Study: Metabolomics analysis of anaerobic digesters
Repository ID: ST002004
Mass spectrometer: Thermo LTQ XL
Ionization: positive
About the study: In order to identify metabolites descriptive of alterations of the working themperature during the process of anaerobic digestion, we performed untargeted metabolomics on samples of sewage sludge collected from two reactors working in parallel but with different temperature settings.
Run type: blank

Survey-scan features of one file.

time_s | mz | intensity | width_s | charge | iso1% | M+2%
1430 | 164.110 | 7.4e6 | 4 | - | - | -
1439 | 164.110 | 7.4e6 | 5 | 1 | 0 | -
1442 | 59.060 | 8.6e5 | 9 | - | - | -
1446 | 59.060 | 7.2e5 | 6 | - | - | -
1451 | 59.060 | 8.3e5 | 6 | - | - | -
1451 | 130.159 | 6.3e5 | 4 | - | - | -
1453 | 164.110 | 6.8e6 | 13 | - | - | -
1453 | 130.159 | 6.9e5 | 10 | - | - | -
1454 | 59.060 | 8.4e5 | 3 | - | - | -
1457 | 59.060 | 7.6e5 | 9 | - | - | -
1461 | 59.060 | 7.6e5 | 6 | - | - | -
1461 | 130.159 | 6.6e5 | 6 | - | - | -
1466 | 164.110 | 5.7e6 | 9 | - | - | -
1471 | 164.110 | 4.5e6 | 4 | - | - | -
1473 | 130.159 | 6.5e5 | 9 | - | - | -
1478 | 59.060 | 7.5e5 | 10 | - | - | -
1478 | 130.159 | 6.5e5 | 8 | - | - | -
1479 | 164.110 | 4.7e6 | 13 | - | - | -
1483 | 130.159 | 6.0e5 | 8 | - | - | -
1495 | 130.159 | 5.4e5 | 6 | - | - | -
